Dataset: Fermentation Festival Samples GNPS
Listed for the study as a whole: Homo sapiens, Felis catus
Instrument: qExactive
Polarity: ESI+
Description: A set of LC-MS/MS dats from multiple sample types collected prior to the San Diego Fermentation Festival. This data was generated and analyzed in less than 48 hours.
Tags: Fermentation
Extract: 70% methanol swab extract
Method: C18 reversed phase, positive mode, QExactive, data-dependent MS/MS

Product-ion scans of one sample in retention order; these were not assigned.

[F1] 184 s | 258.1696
ProductMz | height %
104.0708 | 23
109.1014 | 15
113.0598 | 4
119.0855 | 13
137.0959 | 22
155.1064 | 100
181.1217 | 3
212.2005 | 6
222.1489 | 8
240.1592 | 6

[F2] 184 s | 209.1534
ProductMz | height %
107.0857 | 45
109.1014 | 77
111.0806 | 33
127.0753 | 38
133.1011 | 84
139.1116 | 33
151.1115 | 54
153.0908 | 100
173.1321 | 37
209.1535 | 40

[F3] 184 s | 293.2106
ProductMz | height %
107.0858 | 74
109.1014 | 51
119.0856 | 47
123.0805 | 100
125.0960 | 68
127.1118 | 55
133.1011 | 48
135.0803 | 49
147.1167 | 56
149.0958 | 51

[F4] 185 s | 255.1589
ProductMz | height %
121.0286 | 11
123.0805 | 12
133.1013 | 6
141.0909 | 26
149.0596 | 6
151.0751 | 9
151.1117 | 10
169.0857 | 100
209.1534 | 13
237.1479 | 6

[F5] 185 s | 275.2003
ProductMz | height %
107.0858 | 43
109.1013 | 43
119.0854 | 45
123.0807 | 55
135.0804 | 72
135.1167 | 37
147.1166 | 62
149.0960 | 100
189.1271 | 62
275.1996 | 78

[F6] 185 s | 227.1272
ProductMz | height %
107.0858 | 21
109.1013 | 19
121.1013 | 21
127.0753 | 36
135.1167 | 59
145.1010 | 30
151.1115 | 14
163.1115 | 100
181.1220 | 21
227.1273 | 71

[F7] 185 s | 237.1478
ProductMz | height %
109.0651 | 29
121.1012 | 28
123.0808 | 26
139.0752 | 48
151.0753 | 37
159.1168 | 31
173.1324 | 27
201.1274 | 25
219.1375 | 59
237.1473 | 100

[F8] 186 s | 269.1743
ProductMz | height %
107.0856 | 19
119.0858 | 18
123.0805 | 44
125.0961 | 19
127.1118 | 23
137.0961 | 18
165.0907 | 20
183.1014 | 100
233.1532 | 55
251.1639 | 19

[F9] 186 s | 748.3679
ProductMz | height %
104.0531 | 22
183.1490 | 100
185.0921 | 19
188.0703 | 14
205.0969 | 25
211.1439 | 69
316.1317 | 8
318.1808 | 29
342.1837 | 12
415.2330 | 16

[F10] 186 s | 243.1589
ProductMz | height %
107.0856 | 45
109.0648 | 31
109.1014 | 29
123.1170 | 36
133.1011 | 100
139.1114 | 45
165.1271 | 38
173.1322 | 64
191.1428 | 33
209.1538 | 37

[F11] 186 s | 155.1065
ProductMz | height %
101.0600 | 6
109.0648 | 4
109.1014 | 100
111.0806 | 3
113.0599 | 13
113.9638 | 13
119.0855 | 27
127.1117 | 18
137.0960 | 42
155.1064 | 27

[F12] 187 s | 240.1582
ProductMz | height %
109.1015 | 3
119.0856 | 3
126.0919 | 2
137.0960 | 8
154.1225 | 63
166.0857 | 9
193.9468 | 2
194.1534 | 33
222.1485 | 100
240.1589 | 36

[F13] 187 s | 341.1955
ProductMz | height %
109.0652 | 53
111.0807 | 62
125.0959 | 48
127.1117 | 58
135.0802 | 59
153.0910 | 91
155.1069 | 51
198.1855 | 56
305.1747 | 51
341.1927 | 100

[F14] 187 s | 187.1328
ProductMz | height %
105.0701 | 6
109.1013 | 9
111.0807 | 8
123.1169 | 100
133.1011 | 35
141.1272 | 7
145.0646 | 13
151.1117 | 9
169.1221 | 7
187.1323 | 23

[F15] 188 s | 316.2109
ProductMz | height %
109.1015 | 16
114.0553 | 11
149.0595 | 14
195.1014 | 12
224.1642 | 74
242.1747 | 12
263.1633 | 11
281.1749 | 15
298.2006 | 24
316.2118 | 100

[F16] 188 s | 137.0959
ProductMz | height %
107.0858 | 2
109.0650 | 11
109.1014 | 50
117.0699 | 3
119.0856 | 29
122.0361 | 4
122.0726 | 3
137.0960 | 100

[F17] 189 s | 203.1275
ProductMz | height %
107.0858 | 7
111.1171 | 13
119.0856 | 4
121.1013 | 69
131.0856 | 6
139.1116 | 100
149.0961 | 9
167.1065 | 4
185.1169 | 7
203.1275 | 34

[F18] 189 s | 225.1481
ProductMz | height %
105.0701 | 29
107.0858 | 35
109.0286 | 32
109.0651 | 28
123.0805 | 39
133.1011 | 69
155.1065 | 100
161.0960 | 39
207.1376 | 53
225.1479 | 87

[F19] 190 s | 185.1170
ProductMz | height %
101.0600 | 5
107.0857 | 12
111.1170 | 14
119.0855 | 3
121.1012 | 100
131.0855 | 10
139.1116 | 47
149.0958 | 6
167.1063 | 3
185.1157 | 5

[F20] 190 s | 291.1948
ProductMz | height %
105.0702 | 26
119.0856 | 26
133.1011 | 37
135.0804 | 48
137.0959 | 48
145.1011 | 39
147.1167 | 100
215.1429 | 47
273.1841 | 50
291.1938 | 24

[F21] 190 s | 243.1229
ProductMz | height %
105.0701 | 21
107.0857 | 21
109.0288 | 20
119.0855 | 24
121.0648 | 21
133.1011 | 100
151.1115 | 39
161.0959 | 61
179.1065 | 31
189.0906 | 29

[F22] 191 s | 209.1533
ProductMz | height %
107.0858 | 85
119.0856 | 63
121.1012 | 60
133.1011 | 86
135.1167 | 82
145.1010 | 69
149.0597 | 55
151.1116 | 100
163.1116 | 90
209.1532 | 55

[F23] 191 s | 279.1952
ProductMz | height %
105.0702 | 13
107.0858 | 17
109.0650 | 75
111.0807 | 12
125.0962 | 19
127.1118 | 34
133.1011 | 12
149.0232 | 100
155.1064 | 18
175.1116 | 31

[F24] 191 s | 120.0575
ProductMz | height %
102.0131 | 2
114.9710 | 23
120.0574 | 100

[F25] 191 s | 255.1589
ProductMz | height %
107.0858 | 44
109.0649 | 33
111.0806 | 43
121.1014 | 47
133.1013 | 37
135.1165 | 37
151.1115 | 100
169.0857 | 63
219.1383 | 32
237.1476 | 52

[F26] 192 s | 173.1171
ProductMz | height %
109.1014 | 73
113.0599 | 13
119.0856 | 35
122.0192 | 11
127.1116 | 11
131.0854 | 21
137.0959 | 52
145.1009 | 12
150.0138 | 23
155.1064 | 100

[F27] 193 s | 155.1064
ProductMz | height %
101.0600 | 8
107.0858 | 4
109.0653 | 5
109.1014 | 100
113.0598 | 16
113.9638 | 21
119.0856 | 32
127.1118 | 27
137.0959 | 34
155.1063 | 31

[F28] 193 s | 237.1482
ProductMz | height %
107.0856 | 33
109.0652 | 58
119.0854 | 38
121.1013 | 45
131.0852 | 35
133.1015 | 34
135.0797 | 31
151.1112 | 54
219.1376 | 47
237.1474 | 100

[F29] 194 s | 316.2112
ProductMz | height %
107.0493 | 27
127.1115 | 24
155.1065 | 38
183.1014 | 20
195.1015 | 49
221.1532 | 21
224.1639 | 77
263.1638 | 38
281.1742 | 71
316.2130 | 100

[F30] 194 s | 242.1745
ProductMz | height %
109.1014 | 11
111.1171 | 2
114.0551 | 6
137.0959 | 3
154.1219 | 1
164.1431 | 1
206.1536 | 3
214.1800 | 1
224.1642 | 45
242.1747 | 100

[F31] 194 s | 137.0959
ProductMz | height %
107.0857 | 2
109.0651 | 18
109.1013 | 39
117.0697 | 1
119.0496 | 3
119.0857 | 25
122.0362 | 7
122.0724 | 1
137.0959 | 100

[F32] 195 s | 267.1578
ProductMz | height %
107.0859 | 50
119.0856 | 47
121.1011 | 67
127.1117 | 64
147.1167 | 52
191.1064 | 52
209.1175 | 48
231.1373 | 60
249.1480 | 60
267.1561 | 100

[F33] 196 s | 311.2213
ProductMz | height %
105.0701 | 54
107.0858 | 100
123.0805 | 62
125.0961 | 98
127.1117 | 100
155.1065 | 77
175.1479 | 83
189.1271 | 69
193.1584 | 94
275.2002 | 62

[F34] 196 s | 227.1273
ProductMz | height %
107.0857 | 16
109.1013 | 7
119.0856 | 8
121.1012 | 13
135.1167 | 53
145.1010 | 26
151.1118 | 6
163.1115 | 100
181.1222 | 19
227.1273 | 64

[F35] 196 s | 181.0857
ProductMz | height %
107.0494 | 9
107.0857 | 19
121.0649 | 22
121.1012 | 16
135.0803 | 100
135.1165 | 16
145.1010 | 8
163.0751 | 56
163.1114 | 17
181.0855 | 47

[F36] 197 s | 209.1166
ProductMz | height %
107.0493 | 16
107.0857 | 56
117.0700 | 17
119.0856 | 21
121.0648 | 17
121.1012 | 25
133.1011 | 14
135.1167 | 100
145.1010 | 71
163.1115 | 85

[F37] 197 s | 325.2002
ProductMz | height %
109.0651 | 22
109.1013 | 19
113.0598 | 22
119.0854 | 18
123.0806 | 25
125.0961 | 23
135.0804 | 24
289.1789 | 38
307.1896 | 20
325.1979 | 100

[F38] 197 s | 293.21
ProductMz | height %
105.0702 | 58
107.0857 | 100
123.0805 | 71
125.0961 | 62
127.1117 | 85
149.0959 | 50
151.1116 | 55
175.1478 | 55
189.1271 | 56
275.2002 | 58

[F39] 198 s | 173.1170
ProductMz | height %
109.1014 | 69
119.0855 | 45
122.0191 | 16
127.1117 | 11
131.0854 | 19
132.0035 | 13
137.0959 | 57
145.0647 | 14
150.0140 | 24
155.1065 | 100

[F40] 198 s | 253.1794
ProductMz | height %
107.0857 | 80
109.1014 | 47
119.0855 | 42
121.1012 | 38
127.1117 | 100
133.1010 | 44
149.0960 | 39
155.1063 | 55
167.1067 | 61
211.0752 | 55

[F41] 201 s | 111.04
ProductMz | height %
106.0099 | 100

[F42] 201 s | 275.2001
ProductMz | height %
105.0702 | 18
107.0857 | 18
119.0856 | 26
133.1011 | 19
145.1010 | 19
147.1168 | 31
177.1272 | 18
189.1272 | 100
257.1907 | 17
275.2001 | 70

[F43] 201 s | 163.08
ProductMz | height %
105.0337 | 100
116.9663 | 11
139.9820 | 73

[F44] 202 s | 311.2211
ProductMz | height %
105.0701 | 52
107.0857 | 99
109.1013 | 43
123.0805 | 42
125.0961 | 91
127.1117 | 80
155.1063 | 54
175.1479 | 82
189.1272 | 61
193.1583 | 100

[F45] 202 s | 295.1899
ProductMz | height %
121.1012 | 11
123.0806 | 5
125.0597 | 22
127.1117 | 22
155.1064 | 8
163.1115 | 16
181.1220 | 16
191.1063 | 21
209.1169 | 100
277.1794 | 5

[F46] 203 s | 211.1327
ProductMz | height %
107.0857 | 32
113.0598 | 40
119.0855 | 31
125.0961 | 100
133.1011 | 81
135.1167 | 61
147.1165 | 34
175.1116 | 38
175.1478 | 55
193.1220 | 39

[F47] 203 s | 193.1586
ProductMz | height %
105.0701 | 12
107.0857 | 22
119.0856 | 20
123.1169 | 5
133.1011 | 46
135.1167 | 100
137.0959 | 5
147.1166 | 9
175.1479 | 53
193.1585 | 29

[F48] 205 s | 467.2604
ProductMz | height %
123.0415 | 5
125.0958 | 5
251.1246 | 16
265.1397 | 5
309.1661 | 4
351.1782 | 10
367.2073 | 4
409.2170 | 6
449.2501 | 12
467.2585 | 100

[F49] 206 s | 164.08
ProductMz | height %
105.0337 | 44
106.0371 | 100
116.9664 | 3
117.9662 | 4
139.9819 | 6
140.9818 | 17
164.0786 | 55

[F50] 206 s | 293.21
ProductMz | height %
105.0701 | 50
107.0858 | 76
123.0805 | 91
125.0961 | 66
127.1118 | 100
133.1011 | 60
149.0959 | 86
151.1116 | 56
189.1269 | 65
275.2000 | 71

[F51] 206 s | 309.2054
ProductMz | height %
107.0858 | 35
123.0805 | 39
125.0960 | 40
133.1010 | 31
149.0959 | 38
163.1114 | 39
205.1220 | 41
273.1844 | 48
291.1942 | 78
309.2032 | 100

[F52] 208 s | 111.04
ProductMz | height %
111.0444 | 41
111.0807 | 100

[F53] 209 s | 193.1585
ProductMz | height %
105.0702 | 10
107.0858 | 23
119.0856 | 21
123.1169 | 5
133.1012 | 39
135.1168 | 100
137.0962 | 6
147.1166 | 7
175.1479 | 55
193.1586 | 29

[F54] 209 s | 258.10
ProductMz | height %
105.0338 | 100
133.0171 | 6
163.0750 | 8
179.0013 | 21
191.0587 | 23
197.0119 | 86
209.0696 | 7
215.0223 | 28
237.0433 | 6
249.1005 | 5

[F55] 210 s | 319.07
ProductMz | height %
105.0337 | 10
202.9812 | 2
220.9921 | 18
243.0128 | 16
261.0233 | 100
275.0376 | 3
301.0546 | 3
319.0666 | 3

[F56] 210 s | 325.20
ProductMz | height %
109.0653 | 44
121.0649 | 52
123.0806 | 46
125.0961 | 45
135.0800 | 47
137.0962 | 50
163.1116 | 50
289.1795 | 96
307.1889 | 58
325.1971 | 100

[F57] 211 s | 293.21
ProductMz | height %
105.0702 | 39
107.0858 | 54
119.0856 | 43
121.1013 | 33
123.0805 | 30
133.1012 | 43
147.1165 | 39
149.0959 | 36
151.1116 | 32
275.2001 | 100

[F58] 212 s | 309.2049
ProductMz | height %
105.0338 | 10
109.0651 | 10
123.0805 | 12
127.1118 | 11
163.1114 | 12
205.1221 | 35
223.1323 | 15
273.1844 | 13
291.1947 | 28
309.2026 | 100

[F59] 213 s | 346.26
ProductMz | height %
107.0857 | 75
109.1013 | 54
125.0961 | 62
133.1011 | 55
149.1323 | 64
155.1066 | 60
159.1163 | 46
173.1170 | 92
195.1375 | 75
275.2000 | 100

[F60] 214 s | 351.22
ProductMz | height %
107.0858 | 86
111.0806 | 82
119.0857 | 83
125.0963 | 70
133.1012 | 81
147.1167 | 100
149.0960 | 70
161.1323 | 70
277.2161 | 83
333.2053 | 82

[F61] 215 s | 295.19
ProductMz | height %
107.0858 | 57
109.0649 | 46
109.1013 | 47
119.0857 | 46
121.1011 | 56
123.0806 | 57
127.1118 | 47
191.1064 | 44
209.1171 | 100
277.2143 | 46

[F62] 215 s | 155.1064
ProductMz | height %
107.0856 | 3
109.0652 | 3
109.1014 | 100
111.0806 | 2
113.9638 | 17
119.0858 | 4
131.9741 | 3
137.0959 | 16
155.1065 | 10

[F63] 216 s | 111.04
ProductMz | height %
111.0443 | 30
111.0806 | 100
111.5015 | 3

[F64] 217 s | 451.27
ProductMz | height %
235.0938 | 3
251.1249 | 8
309.1662 | 7
335.1823 | 54
349.1986 | 4
375.2145 | 3
377.1931 | 7
393.2245 | 20
433.2599 | 6
451.2681 | 100

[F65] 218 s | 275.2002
ProductMz | height %
105.0702 | 35
107.0858 | 14
119.0856 | 35
131.0856 | 14
133.1012 | 51
145.1010 | 20
147.1167 | 34
159.1169 | 13
257.1900 | 17
275.2001 | 100

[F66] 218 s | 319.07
ProductMz | height %
105.0337 | 16
116.9665 | 2
202.9817 | 4
220.9920 | 31
243.0126 | 17
261.0232 | 100
275.0387 | 55
301.0544 | 27

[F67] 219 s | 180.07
ProductMz | height %
105.0337 | 100
106.0369 | 3
112.9911 | 7
115.0068 | 4
131.0014 | 5
133.0171 | 6
157.0514 | 2
171.0325 | 4
173.0483 | 12

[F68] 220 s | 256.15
ProductMz | height %
105.0338 | 38
117.0910 | 4
163.0751 | 100
220.1702 | 2
238.1540 | 2
238.1796 | 59

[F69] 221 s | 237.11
ProductMz | height %
105.0338 | 100
107.0858 | 3
109.0652 | 2
115.0755 | 22
121.1014 | 3
151.1118 | 2
163.0751 | 61

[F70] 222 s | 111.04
ProductMz | height %
111.0443 | 40
111.0807 | 100

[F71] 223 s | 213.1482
ProductMz | height %
107.0857 | 61
119.0856 | 32
121.1012 | 31
133.1010 | 45
135.1167 | 74
149.1322 | 100
153.1272 | 29
159.1166 | 47
177.1271 | 36
195.1376 | 61

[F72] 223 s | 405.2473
ProductMz | height %
107.0857 | 22
125.0961 | 100
143.1063 | 14
171.1013 | 24
189.1119 | 93
217.1431 | 44
227.1274 | 41
245.1379 | 48
369.2271 | 14
387.2374 | 26

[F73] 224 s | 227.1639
ProductMz | height %
107.0857 | 51
109.1014 | 100
121.1011 | 31
123.0805 | 34
125.0960 | 70
149.1323 | 71
151.1117 | 40
167.1429 | 93
189.1120 | 29
209.1531 | 34

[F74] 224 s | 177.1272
ProductMz | height %
107.0857 | 9
117.0700 | 11
121.1013 | 8
131.0854 | 13
133.1011 | 21
135.1167 | 9
149.0231 | 11
149.1323 | 15
159.1166 | 37
177.1272 | 100

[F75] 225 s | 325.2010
ProductMz | height %
107.0858 | 60
109.1014 | 50
121.1012 | 52
123.0806 | 62
125.0960 | 78
133.1009 | 50
137.0959 | 60
165.0907 | 48
289.1787 | 95
325.1983 | 100

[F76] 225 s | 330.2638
ProductMz | height %
107.0856 | 37
109.1014 | 62
125.0962 | 45
133.1015 | 37
149.1324 | 67
155.1063 | 75
159.1166 | 29
173.1173 | 100
195.1376 | 44
277.2154 | 73

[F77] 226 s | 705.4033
ProductMz | height %
253.0543 | 26
275.0753 | 22
279.0702 | 36
293.0858 | 27
339.1429 | 34
357.1537 | 49
375.1636 | 100
375.2116 | 54
393.1522 | 26
411.1637 | 34

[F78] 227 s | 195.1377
ProductMz | height %
107.0858 | 60
117.0701 | 35
121.1012 | 27
131.0854 | 35
133.1011 | 97
135.1167 | 99
149.1323 | 76
159.1167 | 72
177.1273 | 57
195.1377 | 100

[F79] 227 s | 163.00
ProductMz | height %
105.0338 | 52
116.9663 | 22
139.9820 | 100

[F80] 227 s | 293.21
ProductMz | height %
107.0858 | 51
109.1015 | 34
119.0857 | 39
123.0806 | 34
147.1165 | 36
149.0960 | 55
151.1116 | 78
163.1116 | 39
275.1997 | 96
293.2105 | 100

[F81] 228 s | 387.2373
ProductMz | height %
107.0858 | 29
109.1015 | 4
125.0961 | 100
135.0804 | 7
143.1065 | 9
153.0908 | 10
171.1013 | 13
189.1119 | 47
227.1273 | 8
369.1914 | 7

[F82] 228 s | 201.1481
ProductMz | height %
103.0756 | 8
109.1014 | 34
114.0551 | 4
119.0856 | 1
127.1118 | 61
131.0858 | 1
137.1329 | 1
145.1221 | 41
159.1164 | 4
201.1482 | 100

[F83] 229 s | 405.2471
ProductMz | height %
107.0858 | 20
125.0961 | 100
143.1065 | 16
171.1013 | 33
189.1119 | 83
217.1431 | 38
227.1274 | 45
245.1380 | 40
369.2266 | 16
387.2372 | 30

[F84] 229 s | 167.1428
ProductMz | height %
107.0858 | 19
109.0650 | 4
109.1014 | 5
111.0806 | 14
121.1012 | 13
125.0965 | 3
149.0232 | 4
149.0963 | 3
149.1323 | 74
167.1428 | 100

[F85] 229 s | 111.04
ProductMz | height %
111.0443 | 24
111.0807 | 100

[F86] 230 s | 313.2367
ProductMz | height %
107.0857 | 58
109.1014 | 100
121.1012 | 65
125.0961 | 63
135.1166 | 47
137.0959 | 45
139.1115 | 66
149.1323 | 43
155.1063 | 46
277.2156 | 93

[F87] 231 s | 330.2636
ProductMz | height %
109.1014 | 56
119.0855 | 23
125.0959 | 30
141.1271 | 39
155.1065 | 61
173.1173 | 85
276.2037 | 34
277.1793 | 30
277.2162 | 38
330.2643 | 100

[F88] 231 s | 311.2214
ProductMz | height %
107.0857 | 67
109.1014 | 40
121.1013 | 51
123.0804 | 58
125.0961 | 77
127.1117 | 43
133.1011 | 51
149.0957 | 44
275.1998 | 100
293.2105 | 83

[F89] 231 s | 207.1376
ProductMz | height %
107.0857 | 37
109.0650 | 25
119.0856 | 24
123.0805 | 25
135.0803 | 35
137.0959 | 35
147.1165 | 36
149.0959 | 62
189.1271 | 100
207.1377 | 77

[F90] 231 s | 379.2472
ProductMz | height %
107.0858 | 55
125.0961 | 59
127.1116 | 100
147.1166 | 56
149.0959 | 44
151.1115 | 45
153.0904 | 56
155.1065 | 59
209.1168 | 89
379.2470 | 99

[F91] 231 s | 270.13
ProductMz | height %
176.1432 | 46
184.0521 | 10
194.0728 | 6
212.0833 | 57
252.1145 | 100

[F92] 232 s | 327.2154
ProductMz | height %
107.0857 | 36
109.1012 | 25
121.1013 | 32
123.0807 | 43
125.0961 | 77
153.0907 | 29
163.1112 | 35
193.1220 | 31
273.1850 | 33
291.1948 | 100

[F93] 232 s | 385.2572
ProductMz | height %
107.0857 | 48
109.1014 | 80
125.0961 | 100
151.1112 | 45
155.1063 | 43
163.1112 | 36
173.1174 | 32
189.1118 | 47
275.1998 | 61
293.2108 | 90

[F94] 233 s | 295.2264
ProductMz | height %
107.0858 | 45
109.1013 | 42
121.1012 | 42
125.0962 | 45
133.1011 | 38
135.1168 | 37
151.1115 | 44
163.1116 | 30
209.1170 | 100
277.2159 | 65

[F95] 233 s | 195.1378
ProductMz | height %
105.0338 | 48
107.0858 | 71
121.1012 | 48
133.1012 | 51
135.1168 | 100
149.1323 | 56
159.1166 | 55
177.1270 | 37
177.1636 | 39
195.1374 | 69

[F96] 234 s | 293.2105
ProductMz | height %
107.0857 | 63
119.0857 | 46
121.1012 | 42
123.0805 | 44
127.1118 | 59
149.0959 | 61
151.1115 | 49
163.1115 | 46
275.1999 | 95
293.2105 | 100

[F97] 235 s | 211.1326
ProductMz | height %
105.0701 | 34
111.0443 | 49
119.0856 | 33
133.1010 | 52
147.1167 | 40
149.0595 | 31
157.1009 | 42
175.1116 | 53
193.1221 | 100
211.1324 | 66

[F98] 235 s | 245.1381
ProductMz | height %
107.0857 | 17
109.1008 | 4
125.0961 | 100
135.0804 | 8
143.1064 | 5
153.0907 | 8
171.1012 | 19
189.1118 | 63
227.1262 | 11
245.1368 | 38

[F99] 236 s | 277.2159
ProductMz | height %
107.0858 | 41
109.1013 | 19
119.0855 | 24
121.1013 | 48
133.1012 | 28
135.1168 | 57
147.1167 | 27
149.1324 | 39
259.2049 | 19
277.2159 | 100

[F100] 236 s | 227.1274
ProductMz | height %
107.0857 | 17
109.1014 | 19
123.0805 | 8
125.0961 | 53
135.0806 | 9
151.1116 | 69
189.1119 | 35
209.1530 | 14
209.1729 | 18
227.1274 | 100
